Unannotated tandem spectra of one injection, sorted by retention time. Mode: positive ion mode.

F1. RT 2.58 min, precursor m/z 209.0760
69.990 (131), 97.999 (25), 125.137 (54), 148.025 (46), 150.026 (35), 162.992 (35), 166.111 (81), 180.173 (125), 181.110 (999), 190.146 (62), 191.143 (57)

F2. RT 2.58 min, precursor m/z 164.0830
69.017 (62), 82.984 (43), 106.874 (54), 118.031 (134), 119.123 (76), 122.076 (155), 135.160 (778), 136.096 (527), 137.058 (218), 146.062 (999), 147.062 (132), 148.118 (117), 160.123 (71), 160.943 (59)

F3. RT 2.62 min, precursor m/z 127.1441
69.979 (159), 82.089 (423), 99.029 (999), 100.009 (40)

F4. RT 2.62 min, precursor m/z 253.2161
86.083 (25), 97.066 (44), 112.085 (47), 113.102 (23), 114.099 (28), 138.063 (321), 138.999 (36), 140.097 (37), 141.120 (29), 155.118 (43), 165.212 (26), 182.165 (991), 183.147 (215), 193.197 (34), 194.154 (87), 208.123 (24), 209.068 (23), 210.150 (999), 211.160 (615), 212.193 (69), 224.180 (51), 225.154 (968), 226.159 (205), 235.143 (46), 236.204 (344), 237.132 (86)

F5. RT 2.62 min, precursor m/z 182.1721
71.063 (100), 86.053 (245), 87.079 (218), 97.051 (271), 98.044 (426), 115.135 (27), 127.074 (43), 137.000 (25), 138.063 (276), 163.083 (26), 165.098 (930), 166.115 (999)

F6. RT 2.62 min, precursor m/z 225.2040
84.058 (121), 85.030 (53), 86.070 (96), 112.055 (58), 113.088 (129), 141.080 (236), 142.075 (21), 169.091 (174), 170.128 (20), 180.109 (31), 197.199 (999), 198.184 (126)

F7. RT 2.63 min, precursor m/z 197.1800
66.973 (22), 67.937 (23), 84.044 (239), 85.002 (92), 86.110 (460), 96.052 (32), 113.111 (50), 129.094 (34), 141.123 (21), 152.173 (999), 153.144 (85), 166.027 (42), 168.069 (52), 169.086 (218), 170.027 (27), 171.098 (314), 178.054 (29), 179.209 (52)

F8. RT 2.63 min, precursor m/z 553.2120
211.117 (36), 268.104 (94), 286.162 (193), 381.151 (55), 382.308 (26), 383.171 (999), 384.217 (185), 438.205 (168), 439.178 (37), 440.234 (47), 450.244 (21), 456.209 (186), 466.125 (72), 535.234 (45), 536.297 (21)

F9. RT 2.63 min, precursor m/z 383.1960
116.108 (45), 142.029 (34), 171.102 (76), 171.974 (22), 173.101 (167), 211.146 (29), 268.157 (54), 286.143 (999), 287.089 (115), 296.107 (55)

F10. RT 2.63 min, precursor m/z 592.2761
211.170 (88), 228.097 (89), 268.130 (122), 325.217 (151), 337.131 (142), 354.090 (294), 364.129 (134), 365.027 (74), 381.357 (97), 382.086 (391), 383.170 (100), 422.218 (129), 432.132 (85), 438.288 (134), 477.193 (182), 478.287 (147), 479.216 (319), 480.238 (76), 495.227 (734), 496.304 (372), 535.163 (614), 536.176 (288), 547.304 (69), 563.097 (98), 564.217 (624), 565.252 (259), 574.221 (999), 575.171 (464)

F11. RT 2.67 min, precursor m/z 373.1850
229.170 (126), 337.210 (21), 355.211 (999), 356.190 (107)

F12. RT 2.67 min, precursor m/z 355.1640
148.069 (43), 150.065 (65), 160.128 (41), 166.028 (52), 176.011 (43), 178.087 (65), 180.070 (35), 181.134 (171), 196.139 (287), 210.160 (319), 227.147 (106), 229.182 (130), 239.101 (56), 258.102 (249), 261.152 (290), 261.991 (54), 273.123 (34), 281.123 (52), 291.180 (90), 307.163 (999), 308.207 (110), 309.156 (341), 310.090 (42), 311.139 (103), 319.166 (118), 327.118 (55), 337.165 (855), 338.156 (133)

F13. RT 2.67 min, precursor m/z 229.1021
70.016 (999), 84.106 (121), 109.018 (30), 116.093 (50), 181.226 (60), 183.092 (568), 183.917 (63), 200.009 (45), 210.990 (238)

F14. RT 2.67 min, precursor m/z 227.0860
70.039 (27), 75.054 (33), 113.051 (30), 115.090 (174), 125.099 (743), 126.070 (26), 127.050 (31), 136.118 (28), 141.080 (34), 142.111 (45), 151.078 (81), 152.995 (541), 170.052 (27), 179.089 (999), 180.091 (168), 181.207 (30), 182.098 (214), 183.117 (24), 199.096 (944), 200.018 (110), 210.073 (145)

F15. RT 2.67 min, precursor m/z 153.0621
82.072 (111), 84.014 (185), 125.078 (999)

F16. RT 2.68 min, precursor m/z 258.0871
81.069 (30), 86.094 (45), 97.068 (296), 112.053 (61), 120.068 (39), 137.947 (24), 142.132 (23), 143.096 (209), 144.027 (21), 153.981 (52), 156.089 (45), 164.119 (133), 168.045 (20), 175.074 (31), 182.138 (144), 184.093 (89), 194.098 (38), 202.012 (75), 203.130 (73), 210.139 (936), 212.157 (999), 213.132 (36), 229.105 (20), 230.106 (98), 231.165 (258), 239.068 (27), 240.105 (32), 241.059 (22)

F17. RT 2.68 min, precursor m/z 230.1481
69.078 (76), 85.062 (65), 86.109 (472), 97.121 (61), 98.133 (792), 99.104 (54), 110.018 (136), 112.094 (142), 112.904 (76), 122.065 (84), 124.071 (73), 126.078 (74), 127.094 (104), 128.126 (218), 139.986 (63), 147.014 (64), 152.094 (328), 158.127 (141), 170.089 (482), 171.081 (57), 174.064 (111), 183.074 (67), 186.140 (111), 194.153 (183), 201.199 (55), 202.111 (94), 212.148 (999), 213.150 (76)

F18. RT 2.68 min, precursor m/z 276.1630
86.104 (30), 132.087 (130), 144.096 (48), 230.161 (331), 231.082 (39), 247.296 (29), 248.189 (357), 249.141 (32), 257.177 (20), 258.077 (999), 259.039 (125)

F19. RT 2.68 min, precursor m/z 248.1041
86.118 (21), 88.011 (115), 132.078 (30), 136.023 (37), 144.078 (442), 150.060 (101), 151.006 (29), 151.977 (21), 157.977 (22), 162.018 (80), 164.171 (47), 165.165 (31), 170.120 (20), 178.065 (25), 179.201 (29), 202.223 (174), 204.176 (22), 205.029 (48), 216.913 (30), 219.142 (59), 220.030 (66), 229.086 (30), 230.131 (999), 230.994 (193), 232.019 (21), 234.735 (25)

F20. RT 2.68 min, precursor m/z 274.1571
106.887 (107), 135.943 (99), 170.037 (161), 187.007 (218), 195.056 (120), 200.112 (156), 209.117 (127), 211.080 (107), 214.072 (164), 218.011 (154), 219.088 (184), 226.115 (174), 226.996 (182), 228.196 (235), 229.139 (225), 230.058 (172), 230.971 (205), 232.052 (140), 233.197 (101), 239.080 (311), 244.015 (261), 245.142 (232), 246.103 (247), 247.097 (999), 247.916 (115), 256.136 (287), 257.068 (759), 258.192 (110)

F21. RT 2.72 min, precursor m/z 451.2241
155.060 (23), 212.078 (27), 226.120 (111), 252.105 (56), 255.151 (57), 283.174 (198), 284.042 (34), 309.148 (216), 310.112 (30), 336.150 (86), 337.188 (33), 354.140 (378), 355.101 (51), 364.170 (225), 365.193 (66), 378.149 (60), 380.195 (324), 381.125 (47), 382.221 (39), 394.206 (38), 405.222 (57), 406.172 (176), 407.125 (89), 423.202 (715), 424.162 (249), 432.442 (25), 433.194 (999), 434.178 (280)

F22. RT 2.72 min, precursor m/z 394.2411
169.092 (66), 195.079 (32), 222.070 (51), 226.075 (261), 227.032 (26), 252.091 (51), 269.187 (27), 297.187 (139), 298.148 (35), 307.094 (79), 323.067 (44), 349.148 (43), 366.164 (999), 367.151 (233), 376.181 (209), 377.190 (54)

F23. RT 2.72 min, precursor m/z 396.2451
169.078 (47), 186.132 (31), 197.166 (33), 226.137 (65), 228.170 (22), 254.104 (114), 268.103 (26), 269.164 (24), 297.145 (319), 297.988 (32), 299.186 (23), 309.110 (29), 325.133 (108), 351.217 (61), 367.099 (24), 368.225 (999), 369.199 (133), 378.239 (103)

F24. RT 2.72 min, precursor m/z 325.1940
169.191 (166), 170.123 (22), 197.082 (65), 226.117 (146), 250.146 (134), 254.139 (152), 255.095 (32), 297.159 (999), 298.168 (159)

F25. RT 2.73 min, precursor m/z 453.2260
257.177 (125), 301.196 (119), 308.176 (91), 325.145 (67), 337.146 (65), 338.202 (74), 339.140 (95), 354.085 (62), 366.085 (84), 378.154 (69), 384.131 (270), 404.230 (105), 405.200 (88), 405.995 (76), 407.169 (86), 408.204 (193), 410.222 (77), 416.128 (71), 417.194 (114), 418.150 (133), 424.126 (214), 425.223 (329), 426.157 (127), 434.174 (489), 435.247 (999), 436.174 (648), 437.125 (67), 443.829 (70)

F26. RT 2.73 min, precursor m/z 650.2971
211.170 (33), 250.132 (71), 268.072 (92), 286.089 (452), 286.986 (76), 325.205 (334), 326.186 (52), 365.247 (95), 383.135 (802), 384.158 (163), 422.160 (91), 423.232 (37), 438.132 (94), 440.181 (610), 441.236 (134), 478.201 (38), 517.225 (34), 535.232 (307), 536.223 (81), 547.287 (72), 548.211 (28), 553.219 (999), 554.247 (280), 563.239 (316), 564.230 (96), 614.230 (41), 632.296 (70), 633.275 (27)

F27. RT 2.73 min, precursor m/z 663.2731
435.221 (21), 453.184 (31), 535.243 (27), 549.265 (23), 566.215 (69), 592.299 (102), 593.219 (53), 635.261 (91), 636.247 (44), 644.229 (27), 645.222 (999), 646.243 (241)

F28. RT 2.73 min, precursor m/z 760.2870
378.116 (510), 379.142 (192), 383.136 (205), 550.271 (179), 553.188 (170), 572.092 (138), 574.145 (200), 614.398 (139), 615.484 (152), 616.245 (110), 627.267 (121), 645.298 (328), 646.285 (110), 694.339 (151), 695.304 (164), 707.220 (118), 716.104 (125), 723.237 (728), 724.387 (581), 725.236 (214), 727.452 (129), 732.278 (137), 733.310 (124), 741.314 (645), 742.244 (999), 743.225 (687), 744.070 (149), 750.429 (244)

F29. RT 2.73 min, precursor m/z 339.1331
168.084 (40), 178.161 (23), 195.180 (24), 198.140 (36), 212.018 (27), 239.097 (32), 270.059 (40), 291.195 (999), 292.089 (58), 293.111 (149), 294.243 (39), 295.084 (43), 302.206 (24), 304.264 (22), 309.124 (301), 310.059 (71), 311.203 (168), 312.300 (48), 321.158 (580), 322.080 (153), 323.020 (35)

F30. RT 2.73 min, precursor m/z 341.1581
178.029 (72), 196.083 (56), 224.912 (43), 226.029 (56), 227.045 (69), 228.149 (53), 268.042 (47), 270.258 (66), 275.100 (218), 277.205 (45), 282.146 (162), 287.070 (70), 291.117 (46), 292.079 (169), 293.152 (199), 294.047 (135), 295.094 (118), 296.185 (125), 297.154 (59), 305.124 (209), 310.157 (185), 311.206 (167), 312.195 (503), 313.175 (428), 314.130 (152), 322.093 (389), 323.117 (999), 324.160 (191)

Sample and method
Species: Trichophyton erinacei
MS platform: Orbitrap Fusion
Medium: Sabouraud dextrose broth
Strain: IMI 101051
Extract: HP-20 resin, acetone eluate
Material: culture broth extract
Data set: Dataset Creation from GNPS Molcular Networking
